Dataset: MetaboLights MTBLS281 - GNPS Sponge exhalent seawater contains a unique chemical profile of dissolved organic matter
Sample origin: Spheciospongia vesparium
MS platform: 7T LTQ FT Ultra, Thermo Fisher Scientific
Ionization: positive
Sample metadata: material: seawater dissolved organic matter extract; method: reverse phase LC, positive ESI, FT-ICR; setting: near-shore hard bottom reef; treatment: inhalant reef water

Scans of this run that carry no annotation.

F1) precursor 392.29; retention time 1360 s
149.000, 19; 149.900, 19; 167.081, 5; 246.229, 6; 279.828, 4; 305.208, 5; 306.270, 5; 311.294, 5; 330.135, 5; 331.263, 7; 332.214, 7; 346.318, 21; 347.222, 9; 356.200, 8; 357.209, 7; 360.109, 6; 362.275, 7; 374.272, 100; 375.071, 28

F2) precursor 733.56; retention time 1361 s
254.147, 19; 393.412, 13; 406.206, 18; 487.245, 17; 496.492, 22; 513.112, 23; 551.087, 12; 567.986, 24; 601.450, 13; 635.291, 22; 636.404, 13; 645.432, 19; 649.924, 19; 653.350, 13; 653.970, 13; 675.270, 19; 684.186, 15; 697.067, 14; 703.344, 17; 711.147, 26; 715.177, 100; 716.045, 38

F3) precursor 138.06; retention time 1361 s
55.974, 4; 68.937, 9; 81.962, 11; 94.930, 4; 95.893, 100; 96.918, 47; 109.916, 26; 110.989, 10; 120.035, 19; 121.047, 12; 129.040, 11

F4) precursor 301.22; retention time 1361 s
187.077, 4; 203.126, 5; 225.128, 9; 227.101, 12; 237.293, 7; 241.160, 16; 242.241, 6; 245.026, 6; 255.105, 18; 255.969, 7; 257.101, 10; 258.257, 5; 259.147, 13; 265.081, 17; 269.105, 5; 273.026, 11; 283.067, 100; 284.209, 11

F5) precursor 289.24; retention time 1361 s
147.067, 4; 161.073, 6; 173.121, 4; 188.965, 5; 200.984, 5; 203.122, 5; 215.246, 6; 219.133, 6; 229.224, 7; 231.182, 9; 243.107, 18; 244.042, 7; 245.062, 9; 246.101, 9; 246.981, 6; 253.186, 7; 257.111, 8; 261.136, 8; 271.134, 100; 272.151, 16

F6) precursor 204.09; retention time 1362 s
125.951, 61; 137.940, 11; 167.921, 30; 176.113, 6; 185.966, 100

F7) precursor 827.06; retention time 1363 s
334.226, 10; 342.358, 21; 354.154, 16; 392.936, 14; 447.845, 28; 483.290, 12; 535.244, 14; 570.451, 16; 602.346, 15; 699.803, 19; 701.062, 16; 744.974, 18; 753.968, 11; 765.426, 13; 767.309, 17; 781.231, 10; 783.735, 37; 785.926, 15; 791.129, 57; 795.506, 23; 808.351, 13; 809.289, 100

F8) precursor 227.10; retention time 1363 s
144.153, 7; 157.056, 8; 158.839, 5; 167.059, 9; 168.117, 8; 171.071, 12; 181.005, 10; 183.955, 5; 185.031, 17; 185.998, 7; 187.143, 6; 191.031, 10; 194.951, 4; 197.814, 4; 199.044, 21; 209.022, 100; 210.150, 9; 211.996, 9

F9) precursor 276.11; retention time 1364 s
151.108, 4; 168.034, 4; 183.206, 6; 186.161, 9; 199.158, 5; 200.979, 4; 213.993, 4; 215.120, 5; 216.089, 8; 217.124, 4; 217.916, 9; 230.249, 28; 231.047, 8; 232.254, 7; 233.017, 6; 234.165, 10; 234.998, 6; 244.961, 7; 248.114, 12; 258.059, 100; 259.046, 9

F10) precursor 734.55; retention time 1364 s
370.164, 15; 423.897, 42; 438.535, 12; 495.114, 22; 496.538, 13; 498.122, 10; 524.679, 15; 589.958, 8; 646.246, 8; 655.290, 12; 674.041, 8; 675.945, 13; 685.887, 18; 687.766, 19; 691.344, 20; 697.219, 20; 698.788, 100; 702.237, 12; 715.990, 96; 716.835, 29; 717.454, 12; 725.381, 21

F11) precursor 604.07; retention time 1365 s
275.125, 16; 341.228, 12; 346.326, 13; 393.849, 15; 475.347, 17; 481.037, 16; 483.369, 11; 537.136, 11; 541.613, 11; 543.551, 16; 544.170, 13; 553.427, 15; 558.007, 12; 559.292, 30; 560.062, 41; 560.677, 15; 561.226, 15; 567.187, 22; 568.031, 56; 585.118, 100; 586.123, 66; 587.033, 20

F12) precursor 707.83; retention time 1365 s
326.909, 16; 335.206, 24; 426.327, 17; 506.287, 25; 512.195, 15; 550.152, 14; 554.426, 16; 579.636, 21; 584.512, 17; 590.258, 17; 622.080, 34; 646.362, 36; 653.275, 16; 661.084, 17; 663.182, 54; 664.402, 60; 669.331, 21; 669.888, 17; 671.378, 62; 689.121, 100; 690.224, 92; 698.246, 37

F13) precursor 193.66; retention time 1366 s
117.052, 6; 123.023, 10; 134.867, 17; 136.070, 9; 137.131, 20; 147.025, 14; 148.068, 16; 149.075, 8; 149.966, 11; 150.986, 39; 152.110, 36; 152.937, 34; 156.972, 7; 164.121, 7; 164.967, 26; 166.116, 19; 171.107, 7; 175.056, 64; 175.992, 100; 177.229, 11; 178.152, 6; 178.940, 6

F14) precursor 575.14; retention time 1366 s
319.102, 6; 380.119, 13; 418.471, 8; 438.370, 12; 448.281, 8; 458.753, 8; 477.351, 6; 512.354, 12; 513.274, 8; 515.136, 14; 517.240, 7; 529.301, 17; 530.295, 15; 531.266, 11; 538.431, 19; 539.172, 11; 543.482, 10; 556.266, 93; 557.241, 100; 558.334, 10; 561.364, 8; 565.634, 12

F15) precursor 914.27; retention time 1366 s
347.036, 26; 461.263, 35; 465.030, 100; 495.365, 26; 514.450, 29; 536.278, 19; 539.716, 21; 565.220, 15; 671.571, 48; 704.779, 20; 720.338, 41; 771.287, 33; 781.447, 60; 789.198, 44; 796.218, 16; 838.264, 63; 852.260, 37; 869.570, 36; 877.566, 43; 878.161, 51; 895.027, 17; 896.343, 71

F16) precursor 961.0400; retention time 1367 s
393.373, 18; 544.333, 7; 562.333, 32; 593.454, 28; 600.248, 88; 610.127, 65; 668.302, 56; 728.427, 60; 798.028, 22; 898.252, 100; 906.250, 6; 920.727, 59

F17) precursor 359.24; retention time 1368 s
231.258, 5; 232.008, 5; 277.012, 4; 299.164, 11; 302.083, 5; 313.123, 15; 314.220, 10; 323.316, 12; 327.161, 9; 329.251, 5; 341.161, 100; 342.204, 14

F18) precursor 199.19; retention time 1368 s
83.945, 20; 93.008, 8; 95.071, 9; 97.063, 10; 97.932, 9; 100.004, 11; 107.036, 6; 107.863, 8; 109.936, 7; 111.103, 8; 114.020, 5; 122.030, 17; 136.991, 6; 139.998, 7; 143.128, 12; 156.978, 24; 157.932, 8; 163.133, 10; 171.072, 19; 181.107, 100; 182.099, 29; 184.110, 11

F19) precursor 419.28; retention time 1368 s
251.244, 5; 261.121, 5; 289.112, 4; 303.069, 4; 355.388, 5; 373.169, 16; 374.192, 5; 375.306, 12; 383.173, 19; 387.231, 7; 391.094, 6; 400.322, 6; 401.115, 100; 402.047, 13

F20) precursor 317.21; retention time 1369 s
203.125, 11; 247.102, 4; 253.104, 7; 259.280, 8; 271.101, 15; 273.181, 7; 275.163, 5; 281.040, 16; 285.086, 9; 299.067, 100; 300.102, 9; 302.123, 4

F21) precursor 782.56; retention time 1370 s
268.280, 12; 336.138, 11; 342.384, 30; 418.866, 15; 436.953, 15; 458.382, 21; 470.471, 10; 581.080, 23; 594.398, 36; 599.277, 16; 647.035, 12; 690.206, 17; 694.477, 62; 700.051, 45; 702.229, 59; 710.610, 10; 734.612, 75; 735.776, 16; 746.185, 74; 747.481, 47; 764.418, 100; 765.204, 49

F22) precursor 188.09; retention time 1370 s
83.969, 5; 110.899, 9; 125.985, 67; 128.031, 13; 128.966, 11; 141.933, 15; 146.948, 8; 156.027, 5; 160.109, 19; 170.047, 100; 173.133, 7; 185.922, 5

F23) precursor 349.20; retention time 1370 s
289.211, 6; 291.115, 5; 293.248, 5; 303.263, 11; 304.354, 6; 304.988, 6; 307.056, 5; 313.112, 21; 317.072, 5; 321.101, 6; 330.396, 8; 331.115, 100; 332.190, 10

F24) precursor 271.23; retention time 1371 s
135.160, 4; 147.089, 4; 161.030, 4; 173.128, 6; 175.020, 4; 197.124, 9; 199.032, 5; 201.088, 5; 211.069, 10; 213.123, 8; 215.131, 7; 225.099, 18; 226.102, 6; 227.221, 7; 229.209, 12; 235.037, 15; 243.145, 13; 253.054, 100; 253.891, 5

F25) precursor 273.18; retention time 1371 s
90.082, 7; 187.235, 4; 199.170, 4; 213.273, 7; 214.156, 10; 217.101, 5; 227.102, 8; 228.191, 7; 229.156, 9; 231.128, 13; 236.965, 14; 245.173, 14; 255.030, 100; 256.128, 9

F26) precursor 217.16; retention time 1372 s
145.185, 4; 157.020, 10; 159.097, 5; 161.148, 11; 171.038, 48; 173.135, 5; 175.047, 17; 175.919, 8; 189.091, 32; 199.039, 100; 199.957, 6

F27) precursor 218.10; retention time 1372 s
125.960, 15; 133.055, 5; 138.031, 7; 156.199, 6; 156.960, 7; 157.989, 8; 161.068, 7; 167.972, 36; 172.069, 25; 173.104, 10; 174.198, 6; 175.009, 11; 175.805, 19; 176.927, 15; 186.138, 25; 189.180, 10; 199.081, 38; 200.041, 100; 201.005, 17; 203.027, 5; 204.119, 6; 218.101, 80

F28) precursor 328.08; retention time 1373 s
153.934, 10; 160.058, 8; 215.101, 20; 215.939, 56; 216.954, 7; 229.240, 31; 229.999, 10; 232.994, 31; 234.080, 33; 251.109, 16; 256.124, 6; 269.094, 11; 281.223, 7; 281.998, 6; 282.976, 17; 284.281, 14; 291.991, 18; 296.098, 7; 300.221, 7; 309.219, 47; 310.139, 100; 311.100, 7

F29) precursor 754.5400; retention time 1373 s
281.255, 7; 302.295, 8; 333.056, 6; 427.225, 6; 444.167, 4; 571.376, 14; 590.170, 5; 624.146, 4; 667.894, 5; 673.382, 8; 695.296, 100; 696.318, 5; 710.174, 5; 724.690, 12; 736.191, 42; 736.981, 8; 737.552, 9

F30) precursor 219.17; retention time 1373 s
161.097, 4; 175.120, 5; 177.086, 7; 191.093, 5; 200.994, 19; 203.082, 100

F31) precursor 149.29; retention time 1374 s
80.872, 11; 92.959, 19; 106.081, 5; 108.040, 17; 117.062, 9; 121.059, 100; 122.071, 12; 131.082, 24; 132.002, 11; 134.093, 15

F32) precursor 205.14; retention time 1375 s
120.974, 6; 125.975, 10; 127.025, 6; 134.983, 10; 144.992, 20; 147.962, 9; 149.045, 8; 159.135, 19; 162.189, 4; 163.071, 44; 164.114, 11; 169.035, 23; 174.132, 7; 175.069, 9; 177.122, 35; 178.030, 4; 182.195, 7; 187.035, 100; 188.044, 20; 189.193, 10; 190.047, 84; 195.915, 7

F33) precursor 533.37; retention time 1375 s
165.986, 6; 309.124, 7; 359.312, 8; 387.121, 7; 394.260, 14; 394.968, 6; 404.697, 7; 405.443, 11; 415.136, 7; 417.370, 10; 423.328, 8; 443.077, 7; 458.217, 8; 469.273, 7; 471.096, 14; 486.806, 15; 489.135, 8; 490.454, 24; 497.098, 40; 515.025, 100; 515.530, 15; 516.214, 49

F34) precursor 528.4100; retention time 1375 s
299.370, 6; 348.123, 4; 379.069, 5; 384.195, 6; 401.176, 12; 438.042, 5; 449.071, 4; 456.328, 5; 467.185, 6; 482.237, 5; 484.152, 5; 492.311, 9; 493.094, 7; 510.106, 43; 511.153, 100

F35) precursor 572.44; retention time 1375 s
323.825, 10; 356.385, 23; 407.115, 10; 427.081, 12; 444.045, 14; 445.409, 13; 491.230, 11; 492.827, 12; 496.375, 10; 498.413, 10; 509.246, 16; 527.175, 26; 528.271, 28; 529.339, 46; 536.304, 21; 537.282, 30; 540.908, 8; 545.040, 15; 553.737, 18; 554.373, 78; 555.137, 100; 563.252, 11

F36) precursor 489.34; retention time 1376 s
361.174, 6; 400.112, 5; 425.176, 5; 427.042, 6; 429.216, 9; 441.446, 6; 443.094, 9; 444.223, 9; 445.206, 13; 448.211, 6; 453.118, 26; 454.152, 11; 456.956, 5; 458.083, 5; 459.284, 5; 461.043, 8; 466.527, 6; 470.321, 8; 471.095, 100; 472.080, 23; 477.384, 7; 479.671, 10

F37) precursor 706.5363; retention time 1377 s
367.163, 18; 376.228, 21; 388.175, 16; 409.399, 17; 445.276, 15; 498.343, 29; 524.342, 31; 565.215, 59; 592.862, 17; 593.488, 18; 596.717, 36; 606.431, 33; 642.559, 19; 646.420, 44; 660.361, 47; 662.441, 37; 663.312, 45; 671.086, 77; 675.226, 28; 677.224, 31; 688.123, 100; 689.294, 16

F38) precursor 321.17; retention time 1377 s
247.105, 4; 259.223, 4; 261.035, 11; 275.069, 15; 285.202, 11; 293.125, 4; 303.076, 100; 304.143, 6

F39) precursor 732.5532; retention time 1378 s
273.175, 11; 344.277, 8; 380.244, 15; 427.407, 20; 429.206, 8; 473.478, 13; 496.315, 24; 514.473, 11; 621.579, 11; 629.951, 8; 638.291, 28; 669.122, 11; 671.455, 12; 678.705, 8; 685.340, 9; 687.698, 8; 689.658, 15; 690.387, 13; 696.382, 24; 704.485, 32; 714.161, 100; 715.085, 11

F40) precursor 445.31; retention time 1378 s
291.212, 4; 300.285, 6; 304.922, 9; 383.247, 7; 384.268, 9; 385.102, 6; 399.050, 17; 401.191, 18; 403.249, 4; 409.203, 22; 410.034, 4; 426.209, 7; 427.123, 100; 428.213, 17; 436.349, 5

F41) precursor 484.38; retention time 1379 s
366.380, 4; 393.382, 6; 396.230, 7; 405.141, 5; 421.293, 6; 422.170, 4; 423.232, 4; 438.402, 7; 440.103, 11; 441.367, 7; 448.998, 10; 465.860, 20; 466.460, 48; 467.158, 100

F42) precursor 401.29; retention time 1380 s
234.992, 5; 341.188, 7; 343.041, 4; 355.173, 9; 356.083, 5; 358.274, 6; 365.108, 6; 383.103, 100; 384.114, 15; 392.028, 7

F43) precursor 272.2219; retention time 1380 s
156.068, 5; 174.122, 8; 183.870, 7; 188.041, 7; 198.146, 10; 199.133, 7; 199.898, 6; 202.190, 5; 210.186, 7; 212.218, 7; 214.209, 11; 226.033, 12; 227.143, 10; 228.085, 10; 228.895, 7; 230.196, 18; 236.276, 10; 239.952, 7; 244.097, 15; 245.134, 8; 253.985, 100; 255.136, 20

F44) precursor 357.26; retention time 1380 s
189.206, 4; 223.099, 6; 235.045, 5; 241.096, 5; 255.065, 9; 259.095, 4; 273.288, 6; 278.150, 7; 297.126, 9; 311.149, 17; 312.184, 14; 313.152, 8; 314.332, 14; 315.133, 8; 316.316, 7; 321.152, 15; 325.087, 10; 328.905, 9; 339.099, 100; 339.964, 22; 347.755, 7

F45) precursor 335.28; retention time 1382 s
132.938, 12; 147.165, 4; 151.139, 6; 177.193, 12; 195.059, 48; 229.236, 7; 261.038, 5; 263.060, 5; 271.215, 8; 275.202, 5; 276.178, 5; 289.224, 19; 291.156, 11; 299.175, 17; 303.086, 7; 307.097, 5; 317.088, 100; 318.077, 9

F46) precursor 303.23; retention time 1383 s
159.138, 4; 175.007, 4; 229.202, 5; 239.075, 4; 242.025, 4; 243.052, 8; 243.917, 5; 245.228, 7; 246.933, 5; 257.101, 14; 258.045, 5; 259.172, 9; 260.926, 6; 267.016, 17; 275.096, 5; 285.108, 100; 286.151, 13

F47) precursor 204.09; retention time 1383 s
125.953, 64; 138.018, 11; 161.997, 8; 163.019, 4; 167.886, 40; 176.129, 5; 185.939, 100; 189.071, 21

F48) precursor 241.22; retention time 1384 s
80.960, 23; 82.939, 7; 93.067, 6; 95.043, 12; 97.067, 5; 107.146, 8; 109.092, 32; 111.085, 5; 123.067, 22; 127.054, 7; 134.957, 21; 149.102, 25; 163.077, 7; 181.111, 13; 195.053, 15; 195.886, 7; 197.066, 11; 198.966, 19; 205.090, 41; 213.017, 8; 223.089, 100; 224.120, 12

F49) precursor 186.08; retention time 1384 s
59.966, 5; 125.934, 22; 127.013, 8; 130.031, 4; 137.981, 6; 140.021, 6; 143.920, 30; 168.035, 100

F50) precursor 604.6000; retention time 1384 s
379.241, 22; 418.133, 21; 428.209, 38; 458.462, 12; 477.355, 13; 486.195, 15; 523.224, 14; 524.312, 22; 525.151, 14; 529.226, 13; 544.323, 30; 545.204, 19; 558.290, 40; 559.250, 19; 560.330, 48; 561.351, 15; 568.304, 28; 569.447, 19; 585.798, 68; 586.313, 93; 587.111, 100; 588.005, 26

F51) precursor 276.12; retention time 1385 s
149.092, 6; 175.223, 4; 176.113, 5; 186.104, 5; 206.132, 8; 215.124, 6; 216.152, 15; 219.990, 5; 229.186, 6; 230.125, 27; 230.951, 6; 232.063, 14; 233.115, 7; 234.123, 14; 247.054, 6; 248.110, 16; 258.111, 100; 258.984, 5

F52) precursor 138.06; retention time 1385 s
68.962, 10; 82.014, 11; 95.096, 7; 95.986, 100; 110.978, 9; 119.898, 35; 121.073, 22

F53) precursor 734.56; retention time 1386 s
282.185, 12; 303.269, 18; 383.303, 17; 405.270, 17; 418.154, 11; 479.278, 11; 485.196, 13; 498.255, 12; 504.344, 16; 555.532, 20; 566.183, 14; 588.249, 23; 655.050, 32; 666.446, 11; 672.406, 24; 673.232, 32; 687.202, 12; 689.367, 46; 690.273, 50; 698.048, 39; 699.304, 61; 716.357, 100

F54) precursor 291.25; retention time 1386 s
88.937, 8; 132.923, 6; 151.002, 64; 174.960, 7; 191.022, 4; 196.987, 7; 203.129, 5; 227.124, 5; 229.029, 11; 231.072, 7; 232.021, 6; 233.269, 5; 245.038, 14; 245.958, 8; 246.978, 13; 249.085, 7; 255.159, 10; 263.234, 19; 273.110, 100; 274.200, 11

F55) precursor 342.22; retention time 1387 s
175.099, 12; 285.060, 9; 286.085, 36; 288.234, 25; 324.169, 100

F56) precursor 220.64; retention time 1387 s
110.969, 6; 146.947, 8; 151.114, 5; 159.038, 6; 160.062, 9; 160.935, 8; 163.002, 9; 164.963, 7; 174.075, 15; 174.992, 18; 176.022, 27; 177.025, 32; 178.008, 19; 178.891, 28; 180.130, 6; 192.113, 10; 193.044, 9; 202.027, 100; 203.067, 90; 204.193, 36; 206.148, 6; 208.164, 6

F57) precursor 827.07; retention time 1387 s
314.002, 20; 513.232, 19; 526.258, 19; 530.948, 8; 579.239, 14; 583.240, 13; 645.165, 14; 670.454, 10; 691.219, 34; 721.196, 45; 728.508, 26; 743.282, 8; 752.566, 19; 764.582, 17; 765.116, 22; 766.552, 54; 767.660, 12; 782.418, 52; 791.121, 16; 791.674, 13; 808.381, 51; 809.307, 100

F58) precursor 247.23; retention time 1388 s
88.957, 18; 106.937, 47; 124.058, 9; 145.093, 6; 161.063, 9; 165.089, 6; 173.145, 6; 177.096, 15; 179.074, 6; 185.039, 8; 187.111, 18; 187.974, 6; 189.028, 6; 191.152, 7; 201.180, 31; 203.163, 5; 204.186, 6; 205.187, 25; 206.114, 7; 219.145, 17; 229.073, 100; 230.236, 14

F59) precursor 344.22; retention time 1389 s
175.132, 13; 288.233, 25; 289.237, 8; 325.236, 34; 326.180, 100

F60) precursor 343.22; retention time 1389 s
175.115, 7; 176.118, 8; 288.236, 10; 289.161, 26; 315.150, 4; 324.193, 42; 325.177, 100

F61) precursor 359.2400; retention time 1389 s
157.122, 5; 202.763, 5; 214.183, 6; 228.976, 4; 265.276, 6; 273.059, 5; 295.210, 9; 297.046, 5; 300.200, 6; 301.201, 9; 313.258, 8; 313.938, 8; 315.212, 8; 318.157, 7; 322.283, 5; 323.183, 16; 327.027, 15; 331.259, 4; 332.208, 6; 340.239, 6; 341.119, 100; 342.103, 29

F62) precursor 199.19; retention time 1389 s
73.971, 7; 81.009, 7; 81.988, 12; 82.988, 10; 83.988, 7; 93.898, 17; 94.911, 6; 97.012, 14; 107.015, 8; 108.073, 7; 111.135, 7; 111.983, 7; 122.155, 8; 124.066, 7; 128.974, 10; 153.964, 7; 157.031, 16; 157.862, 7; 163.209, 18; 170.933, 30; 180.967, 100; 184.187, 7

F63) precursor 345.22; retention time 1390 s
175.031, 16; 176.170, 4; 213.017, 5; 288.164, 27; 289.221, 18; 326.231, 100; 327.153, 79
